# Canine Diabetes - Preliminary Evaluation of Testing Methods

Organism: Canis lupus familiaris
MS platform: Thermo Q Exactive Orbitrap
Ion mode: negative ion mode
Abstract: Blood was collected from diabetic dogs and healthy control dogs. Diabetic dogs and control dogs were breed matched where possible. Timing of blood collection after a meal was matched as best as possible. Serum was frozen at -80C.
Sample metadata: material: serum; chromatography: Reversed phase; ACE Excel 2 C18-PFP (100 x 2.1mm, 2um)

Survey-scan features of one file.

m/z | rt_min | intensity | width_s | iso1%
173.986 | 1.61 | 1.4e6 | 3 | 6
129.019 | 1.62 | 1.3e6 | 5 | 6
160.061 | 1.72 | 8.8e5 | 4 | 7
96.960 | 1.73 | 9.0e6 | 23 | -
208.937 | 1.75 | 9.9e5 | 26 | -
89.024 | 1.75 | 1.2e6 | 1 | -
128.035 | 1.78 | 1.7e7 | 4 | 6
167.021 | 1.79 | 4.7e6 | 3 | 6
257.016 | 1.79 | 8.9e5 | 3 | -
292.079 | 1.81 | 7.6e5 | 3 | 10
89.024 | 1.86 | 1.0e6 | 5 | -
130.051 | 1.86 | 1.6e6 | 6 | 6
191.020 | 1.87 | 3.0e6 | 4 | 7
89.024 | 1.94 | 9.0e5 | 38 | -
153.067 | 1.97 | 1.5e6 | 3 | 7
135.031 | 1.98 | 8.3e6 | 3 | 6
101.024 | 2.00 | 6.9e5 | 5 | 6
117.019 | 2.03 | 6.4e5 | 5 | 5
171.027 | 2.09 | 1.3e6 | 4 | -
103.040 | 2.10 | 1.1e7 | 3 | 5
302.099 | 2.11 | 1.6e6 | 2 | 12
256.094 | 2.11 | 8.8e5 | 2 | 11
346.089 | 2.11 | 8.1e5 | 3 | 15
139.007 | 2.15 | 9.6e6 | 13 | 4
188.056 | 2.17 | 6.7e5 | 3 | 8
130.051 | 2.20 | 2.3e6 | 4 | 6
117.019 | 2.27 | 8.9e6 | 3 | 5
215.017 | 2.31 | 8.9e5 | 4 | 8
103.040 | 2.31 | 4.4e7 | 4 | 5
147.030 | 2.31 | 1.3e6 | 4 | 7
229.069 | 2.31 | 1.2e6 | 3 | 9
171.027 | 2.32 | 1.7e6 | 5 | 6
151.026 | 2.43 | 1.1e7 | 3 | 6
220.939 | 2.43 | 3.7e6 | 12 | -
241.021 | 2.43 | 1.3e6 | 3 | 8
130.087 | 2.45 | 7.7e5 | 7 | -
189.040 | 2.48 | 3.8e6 | 4 | 7
233.012 | 2.53 | 1.1e6 | 9 | 9
116.983 | 3.35 | 7.8e6 | 282 | 4
248.054 | 3.35 | 9.5e5 | 6 | 12
180.066 | 3.35 | 4.8e6 | 5 | 10
383.122 | 3.36 | 8.9e5 | 4 | 21
187.978 | 4.03 | 1.7e6 | 18 | -
188.986 | 4.05 | 2.6e7 | 15 | 7
117.056 | 4.05 | 1.4e6 | 5 | 6
300.963 | 4.05 | 8.9e5 | 16 | -
306.925 | 4.53 | 1.2e6 | 294 | -
156.975 | 5.50 | 8.4e5 | 226 | -
220.065 | 5.61 | 7.1e5 | 8 | -
312.095 | 5.66 | 8.2e5 | 5 | 12
117.056 | 5.75 | 6.5e5 | 5 | -
220.065 | 5.84 | 1.1e6 | 5 | 11
153.023 | 5.94 | 8.5e5 | 11 | -
117.056 | 5.95 | 2.7e6 | 5 | 6
85.004 | 6.01 | 1.5e6 | 105 | -
267.073 | 6.10 | 3.4e7 | 3 | 11
357.069 | 6.10 | 5.4e6 | 2 | 14
535.154 | 6.10 | 3.1e6 | 2 | 27
303.050 | 6.10 | 2.0e6 | 3 | 12
335.061 | 6.10 | 1.7e6 | 3 | 14
313.079 | 6.10 | 1.0e6 | 2 | 12
135.031 | 6.10 | 8.8e5 | 3 | 7
208.065 | 6.10 | 7.7e5 | 5 | 9
379.051 | 6.10 | 6.7e5 | 3 | 16
164.072 | 6.23 | 7.9e6 | 4 | 10
282.084 | 6.23 | 4.3e6 | 2 | 11
232.059 | 6.23 | 1.4e6 | 4 | -
372.079 | 6.23 | 1.1e6 | 2 | 16
328.090 | 6.23 | 9.2e5 | 2 | 14
294.030 | 6.23 | 6.4e5 | 5 | 13
72.993 | 6.24 | 9.1e5 | 56 | -
218.997 | 6.25 | 4.3e6 | 5 | 8
100.004 | 6.25 | 1.8e6 | 65 | 4
220.939 | 6.25 | 2.1e6 | 7 | 6
141.019 | 6.30 | 8.0e5 | 3 | 6
300.083 | 6.36 | 4.9e6 | 2 | 13
290.055 | 6.36 | 8.0e5 | 2 | 11
207.077 | 6.49 | 8.5e5 | 2 | 11
88.004 | 6.58 | 8.2e5 | 91 | -
218.103 | 6.63 | 2.3e6 | 2 | 11
144.067 | 6.75 | 1.1e6 | 3 | 8
218.997 | 6.81 | 1.4e6 | 3 | 8
175.061 | 6.86 | 2.4e6 | 5 | -
261.134 | 6.86 | 4.7e6 | 4 | 13
129.056 | 6.87 | 1.2e7 | 5 | 7
197.043 | 6.87 | 6.9e5 | 5 | 7
380.156 | 6.88 | 1.4e6 | 2 | 17
83.025 | 6.93 | 9.9e5 | 111 | -
188.986 | 7.03 | 7.0e5 | 6 | 7
145.051 | 7.05 | 3.0e6 | 2 | 7
208.061 | 7.08 | 2.0e6 | 2 | 11
158.082 | 7.10 | 4.1e6 | 2 | 8
234.080 | 7.19 | 1.5e6 | 3 | 10
279.102 | 7.19 | 7.2e5 | 2 | 12
217.017 | 7.24 | 1.3e7 | 2 | 9
285.005 | 7.24 | 7.1e5 | 2 | 11
132.868 | 7.25 | 1.5e6 | 8 | -
134.865 | 7.25 | 1.5e6 | 7 | -
259.130 | 7.34 | 2.2e6 | 2 | 12
302.949 | 7.37 | 6.8e5 | 5 | -
240.979 | 7.37 | 1.5e6 | 5 | 9
160.842 | 7.37 | 1.3e6 | 6 | -
162.839 | 7.37 | 1.2e6 | 6 | 3
172.991 | 7.37 | 8.7e7 | 5 | 6
368.972 | 7.37 | 1.5e6 | 4 | 14
93.034 | 7.37 | 1.1e6 | 5 | 6
212.002 | 7.39 | 1.4e6 | 4 | 9
238.018 | 7.42 | 2.4e6 | 2 | 11
96.960 | 7.42 | 1.0e6 | 2 | -
129.056 | 7.43 | 2.5e7 | 5 | 7
261.134 | 7.43 | 3.2e6 | 4 | 14
175.061 | 7.43 | 1.7e6 | 6 | -
197.043 | 7.44 | 1.2e6 | 5 | 7
131.071 | 7.44 | 1.1e6 | 3 | 7
181.051 | 7.47 | 3.2e6 | 2 | 10
174.056 | 7.56 | 2.0e6 | 3 | -
174.956 | 7.57 | 3.8e6 | 79 | -
222.077 | 7.58 | 1.2e6 | 2 | 13
129.056 | 7.60 | 5.3e6 | 3 | 7
156.067 | 7.60 | 9.2e5 | 2 | 7
227.104 | 7.61 | 2.3e6 | 2 | 10
170.082 | 7.61 | 1.3e6 | 2 | 8
259.969 | 7.61 | 7.2e5 | 2 | 12
432.173 | 7.61 | 6.6e5 | 2 | 32
203.083 | 7.62 | 7.8e7 | 2 | 12
206.101 | 7.62 | 6.5e6 | 2 | 16
410.191 | 7.62 | 1.7e6 | 2 | 34
230.103 | 7.62 | 9.8e5 | 2 | 9
116.983 | 7.62 | 6.7e5 | 3 | 3
407.172 | 7.62 | 1.1e7 | 2 | 25
249.088 | 7.62 | 1.3e6 | 2 | 14
271.070 | 7.62 | 7.1e6 | 3 | 13
429.154 | 7.62 | 3.9e6 | 2 | 25
491.125 | 7.63 | 8.8e5 | 3 | -
239.059 | 7.63 | 8.0e5 | 2 | 15
333.040 | 7.63 | 7.7e5 | 4 | -
348.130 | 7.63 | 7.7e5 | 3 | -
261.041 | 7.63 | 6.6e5 | 3 | -
216.981 | 7.63 | 1.1e6 | 2 | 7
238.018 | 7.65 | 3.5e6 | 2 | 10
188.035 | 7.68 | 1.0e7 | 2 | 11
144.045 | 7.68 | 1.1e6 | 2 | -
256.023 | 7.68 | 6.8e5 | 2 | 12
231.992 | 7.71 | 7.4e5 | 3 | 7
292.086 | 7.74 | 9.3e5 | 2 | 13
212.002 | 7.75 | 3.3e6 | 3 | 9
293.114 | 7.75 | 7.1e5 | 2 | 16
167.038 | 7.80 | 7.3e6 | 3 | 5
131.071 | 7.80 | 1.1e6 | 3 | 7
159.066 | 7.85 | 9.7e5 | 2 | 8
158.082 | 7.87 | 1.4e6 | 2 | 8
229.958 | 7.90 | 9.2e5 | 3 | 5
206.046 | 7.92 | 1.1e6 | 2 | -
268.065 | 7.93 | 1.6e6 | 2 | 13
222.026 | 7.98 | 1.2e6 | 2 | 8
131.071 | 7.98 | 4.2e6 | 2 | 6
275.023 | 8.03 | 1.3e6 | 3 | 12
172.098 | 8.04 | 1.2e7 | 2 | 8
240.085 | 8.04 | 8.3e5 | 2 | 11
158.082 | 8.10 | 5.5e6 | 2 | 7
218.101 | 8.10 | 8.4e5 | 2 | 15
215.083 | 8.11 | 9.2e6 | 2 | 13
283.070 | 8.11 | 1.3e6 | 2 | 15
203.002 | 8.11 | 1.0e6 | 2 | 7
306.102 | 8.17 | 7.3e5 | 2 | 13
165.019 | 8.17 | 1.0e6 | 3 | 8
172.098 | 8.23 | 8.7e7 | 2 | 9
240.085 | 8.23 | 3.3e6 | 2 | 11
130.087 | 8.23 | 2.3e6 | 2 | 7
345.203 | 8.23 | 2.1e6 | 1 | 17
186.113 | 8.23 | 1.2e6 | 2 | 11
302.056 | 8.23 | 8.3e5 | 2 | 11
208.075 | 8.23 | 7.5e5 | 2 | 10
367.185 | 8.23 | 7.3e5 | 2 | 22
407.089 | 8.23 | 7.8e5 | 2 | 21
212.002 | 8.24 | 5.2e7 | 4 | 9
160.842 | 8.24 | 4.8e6 | 3 | 2
164.836 | 8.24 | 1.3e6 | 3 | 3
273.007 | 8.24 | 1.3e6 | 3 | 10
231.033 | 8.24 | 1.7e7 | 3 | 10
279.989 | 8.25 | 1.7e6 | 4 | 10
79.957 | 8.25 | 7.1e5 | 4 | -
192.067 | 8.27 | 1.5e7 | 2 | 12
260.054 | 8.27 | 1.1e6 | 2 | 14
245.012 | 8.34 | 1.4e6 | 3 | 10
213.964 | 8.35 | 1.6e6 | 4 | 7
190.051 | 8.45 | 8.6e5 | 2 | 11
204.070 | 8.45 | 2.0e7 | 2 | 9
272.057 | 8.45 | 1.6e6 | 2 | 10
268.065 | 8.48 | 7.1e5 | 3 | 14
165.056 | 8.49 | 1.5e6 | 2 | 11
158.009 | 8.51 | 7.2e6 | 2 | 6
160.842 | 8.51 | 1.8e6 | 2 | 2
115.003 | 8.51 | 6.7e5 | 2 | 4
232.083 | 8.51 | 5.1e7 | 2 | 10
300.070 | 8.51 | 2.3e6 | 2 | 11
212.002 | 8.55 | 1.3e6 | 4 | 9
121.030 | 8.55 | 1.2e6 | 2 | 7
151.040 | 8.55 | 8.1e5 | 2 | 8
173.082 | 8.56 | 5.2e6 | 2 | 9
168.989 | 8.56 | 1.1e6 | 5 | 3
212.979 | 8.57 | 1.1e6 | 6 | 5
209.045 | 8.63 | 8.5e5 | 2 | 12
174.956 | 8.63 | 4.8e6 | 105 | -
187.007 | 8.66 | 6.9e6 | 4 | 7
192.067 | 8.66 | 1.2e6 | 2 | 12
165.056 | 8.73 | 1.7e6 | 2 | 9
171.066 | 8.75 | 8.8e5 | 5 | 10
201.023 | 8.75 | 1.7e7 | 3 | 8
269.010 | 8.75 | 8.5e5 | 4 | 11
206.082 | 8.77 | 4.1e6 | 2 | 13
230.997 | 8.81 | 1.0e6 | 4 | 10
231.077 | 8.87 | 1.4e6 | 2 | 12
159.066 | 8.93 | 2.0e6 | 2 | 8
115.076 | 8.93 | 1.9e6 | 2 | 7
361.223 | 9.01 | 6.5e5 | 5 | 20
176.072 | 9.06 | 8.3e5 | 3 | 10
231.077 | 9.15 | 9.9e5 | 2 | 12
212.002 | 9.16 | 8.0e5 | 4 | 9
251.013 | 9.18 | 1.6e6 | 4 | 11
245.093 | 9.19 | 3.0e6 | 2 | 14
350.151 | 9.21 | 1.6e6 | 2 | 23
240.033 | 9.21 | 1.3e6 | 4 | 11
187.097 | 9.22 | 7.6e6 | 2 | 10
209.079 | 9.22 | 7.6e5 | 2 | 10
204.066 | 9.23 | 4.9e6 | 2 | 12
215.002 | 9.30 | 6.7e5 | 6 | 9
218.085 | 9.35 | 3.7e6 | 2 | 10
91.003 | 9.37 | 9.3e6 | 973 | -
199.007 | 9.39 | 1.9e7 | 5 | 9
389.091 | 9.39 | 8.5e5 | 3 | 17
514.284 | 9.41 | 4.3e6 | 3 | 30
236.096 | 9.42 | 8.0e5 | 4 | 11
144.045 | 9.72 | 1.1e6 | 2 | 9
273.044 | 9.74 | 1.0e6 | 4 | 13
201.113 | 9.85 | 1.4e6 | 2 | 11
141.050 | 9.96 | 5.6e6 | 2 | 8
582.271 | 9.98 | 1.4e6 | 3 | 32
171.103 | 9.98 | 8.1e5 | 3 | 10
514.284 | 9.98 | 4.8e7 | 3 | 30
160.842 | 9.98 | 3.6e6 | 2 | 2
137.024 | 9.98 | 1.2e6 | 3 | 8
164.836 | 9.98 | 1.1e6 | 2 | -
106.041 | 9.99 | 1.5e6 | 1 | 6
405.992 | 9.99 | 8.7e5 | 2 | 21
817.392 | 10.00 | 9.6e5 | 2 | 45
223.007 | 10.00 | 1.7e6 | 6 | 11
206.046 | 10.00 | 8.0e7 | 2 | 11
280.119 | 10.00 | 7.0e7 | 2 | 15
561.245 | 10.00 | 9.1e6 | 2 | 33
163.040 | 10.00 | 1.8e6 | 2 | 10
316.096 | 10.00 | 1.3e6 | 2 | 14
583.227 | 10.01 | 3.6e6 | 2 | 34
119.050 | 10.01 | 1.7e6 | 2 | 9
410.076 | 10.01 | 6.6e5 | 3 | 17
348.106 | 10.02 | 3.6e6 | 3 | -
357.101 | 10.08 | 1.1e6 | 5 | 18
174.956 | 10.09 | 4.2e6 | 84 | -
106.041 | 10.28 | 1.5e6 | 50 | 5
83.025 | 10.28 | 7.0e5 | 51 | 3
196.025 | 10.29 | 2.5e6 | 9 | 8
369.228 | 10.33 | 7.2e6 | 2 | 22
186.056 | 10.33 | 1.7e6 | 2 | 13
253.108 | 10.49 | 2.5e6 | 2 | 14
242.176 | 10.54 | 2.9e6 | 2 | 14
225.150 | 10.61 | 9.1e5 | 2 | 14
498.289 | 10.65 | 2.4e6 | 4 | 30
335.125 | 10.67 | 1.3e6 | 2 | 18
293.139 | 10.69 | 3.3e6 | 2 | 22
115.040 | 10.69 | 9.3e5 | 2 | 6
369.228 | 10.75 | 1.9e6 | 2 | 23
498.289 | 10.79 | 4.8e6 | 4 | 30
156.067 | 10.87 | 4.6e7 | 2 | 8
230.140 | 10.87 | 2.7e7 | 2 | 12
483.269 | 10.87 | 1.0e6 | 2 | 29
298.127 | 10.88 | 3.5e6 | 3 | 14
288.098 | 10.88 | 6.7e5 | 3 | -
267.124 | 10.93 | 3.7e6 | 2 | 15
329.233 | 10.94 | 5.2e6 | 2 | 20
556.325 | 10.94 | 9.6e5 | 2 | 29
190.928 | 11.04 | 7.0e5 | 84 | -
329.233 | 11.06 | 5.4e6 | 2 | 20
169.087 | 11.21 | 1.3e6 | 3 | 10
213.015 | 11.24 | 8.0e5 | 6 | 8
332.111 | 11.42 | 4.4e6 | 3 | 17
322.083 | 11.42 | 7.8e5 | 3 | 16
190.051 | 11.42 | 8.8e7 | 2 | 11
264.124 | 11.42 | 5.6e7 | 2 | 15
529.255 | 11.42 | 4.5e6 | 2 | 35
551.237 | 11.42 | 2.0e6 | 2 | 34
147.045 | 11.42 | 2.0e6 | 2 | 9
568.266 | 11.44 | 2.3e6 | 2 | 34
590.248 | 11.44 | 7.0e5 | 2 | 36
303.135 | 11.45 | 3.6e7 | 2 | 18
229.062 | 11.45 | 2.8e7 | 2 | 13
607.277 | 11.45 | 3.5e6 | 2 | 35
371.122 | 11.45 | 3.2e6 | 2 | 19
629.259 | 11.45 | 1.1e6 | 2 | 38
112.986 | 11.49 | 7.9e6 | 277 | -
329.233 | 11.66 | 3.9e6 | 4 | 20
257.176 | 11.95 | 8.2e5 | 2 | 16
293.176 | 12.11 | 5.3e6 | 2 | 19
309.171 | 12.17 | 9.9e5 | 2 | 20
420.250 | 12.53 | 3.9e6 | 2 | 25
410.221 | 12.53 | 8.1e5 | 2 | 26
374.244 | 12.53 | 7.1e5 | 2 | 24
586.315 | 12.55 | 9.5e5 | 3 | 32
512.299 | 12.56 | 9.0e5 | 3 | 26
239.129 | 12.60 | 1.1e6 | 2 | 15
562.315 | 12.65 | 8.3e5 | 2 | 30
586.315 | 12.67 | 4.0e6 | 2 | 32
311.186 | 12.67 | 8.4e5 | 2 | 19
293.176 | 12.76 | 8.8e6 | 2 | 19
361.163 | 12.76 | 6.4e5 | 2 | 19
315.254 | 12.77 | 8.7e5 | 2 | 20
538.315 | 12.80 | 4.1e6 | 6 | 29
279.196 | 12.82 | 4.9e6 | 2 | 19
476.278 | 12.88 | 7.1e5 | 2 | 26
500.278 | 12.91 | 1.2e6 | 2 | 29
524.278 | 12.92 | 9.4e5 | 2 | 32
315.254 | 12.95 | 4.6e6 | 2 | 21
564.330 | 12.97 | 9.0e6 | 3 | 31
588.330 | 12.99 | 6.3e6 | 3 | 31
612.330 | 13.00 | 1.8e6 | 2 | 35
476.278 | 13.04 | 4.4e6 | 2 | 26
524.278 | 13.04 | 2.5e6 | 2 | 29
500.278 | 13.04 | 3.8e6 | 2 | 28
526.316 | 13.05 | 6.9e5 | 3 | 27
134.895 | 13.06 | 1.1e6 | 23 | -
612.330 | 13.10 | 4.6e6 | 3 | 35
588.330 | 13.11 | 1.5e7 | 3 | 33
564.331 | 13.13 | 2.9e7 | 3 | 30
293.176 | 13.13 | 6.7e5 | 3 | 20
554.302 | 13.14 | 7.2e5 | 5 | 29
632.318 | 13.14 | 8.4e5 | 5 | 32
174.956 | 13.19 | 8.3e5 | 23 | -
614.346 | 13.21 | 8.0e5 | 3 | 34
194.082 | 13.30 | 2.4e6 | 2 | 11
614.346 | 13.33 | 3.5e6 | 2 | 33
540.330 | 13.37 | 9.1e6 | 3 | 28
134.895 | 13.43 | 1.3e6 | 23 | -
452.278 | 13.44 | 3.4e6 | 3 | 23
590.346 | 13.46 | 3.7e6 | 3 | 32
277.144 | 13.54 | 1.0e6 | 2 | 17
608.318 | 13.54 | 1.0e6 | 6 | -
129.936 | 13.55 | 8.4e5 | 8 | -
173.926 | 13.55 | 1.1e6 | 8 | -
540.330 | 13.56 | 4.1e7 | 4 | 29
612.261 | 13.56 | 1.4e6 | 6 | -
530.302 | 13.56 | 9.8e5 | 5 | -
106.041 | 13.58 | 2.0e6 | 2 | 6
566.346 | 13.58 | 2.5e6 | 3 | 30
478.294 | 13.63 | 1.7e6 | 3 | 27
297.243 | 13.69 | 8.3e5 | 2 | 20
311.168 | 13.70 | 8.1e5 | 27 | -
566.346 | 13.74 | 2.0e7 | 4 | 31
638.276 | 13.74 | 1.2e6 | 5 | 42
634.333 | 13.74 | 8.7e5 | 5 | 32
556.317 | 13.75 | 7.1e5 | 5 | 28
319.228 | 13.92 | 4.7e6 | 2 | 23
221.155 | 13.97 | 9.8e5 | 2 | 16
554.346 | 14.08 | 1.9e6 | 4 | 28
233.154 | 14.19 | 1.0e6 | 2 | 17
325.184 | 14.30 | 7.3e5 | 30 | -
239.067 | 14.32 | 1.0e6 | 2 | 10
136.891 | 14.34 | 8.4e5 | 48 | -
299.259 | 14.44 | 7.7e5 | 2 | 20
568.362 | 14.45 | 6.9e6 | 5 | 31
640.292 | 14.45 | 6.9e5 | 5 | 44
480.309 | 14.47 | 3.6e6 | 3 | 25
160.935 | 14.53 | 7.2e5 | 50 | -
216.853 | 14.54 | 9.2e5 | 46 | -
299.259 | 14.57 | 6.7e5 | 2 | 19
568.362 | 14.63 | 3.1e7 | 6 | 31
640.292 | 14.63 | 2.1e6 | 8 | -
558.333 | 14.64 | 8.1e5 | 7 | 27
641.294 | 14.65 | 8.1e5 | 8 | -
636.349 | 14.65 | 7.2e5 | 9 | -
250.145 | 15.23 | 1.6e6 | 2 | 16
106.041 | 15.30 | 3.0e6 | 7 | 7
301.217 | 15.32 | 1.2e6 | 2 | 23
216.853 | 15.62 | 1.3e6 | 138 | -
106.041 | 15.65 | 2.7e6 | 2 | 7
327.233 | 15.73 | 4.9e6 | 3 | 24
118.927 | 15.74 | 1.2e6 | 193 | -
303.233 | 15.97 | 5.3e6 | 3 | 22
106.041 | 16.04 | 3.9e6 | 1 | 5
184.916 | 16.21 | 7.6e5 | 138 | -
116.928 | 16.22 | 4.7e7 | 194 | -
114.934 | 16.22 | 2.4e6 | 193 | -
279.233 | 16.22 | 1.3e6 | 3 | 20
100.933 | 16.22 | 7.7e6 | 194 | -
134.895 | 16.22 | 3.6e6 | 138 | -
115.921 | 16.22 | 1.5e6 | 195 | -
136.891 | 16.22 | 1.3e6 | 98 | -
101.933 | 16.22 | 1.0e6 | 194 | 6
379.158 | 16.22 | 7.1e5 | 3 | 33
117.929 | 16.23 | 5.4e6 | 194 | -
83.025 | 16.32 | 6.5e5 | 2 | 4
850.560 | 16.65 | 1.4e6 | 43 | 53
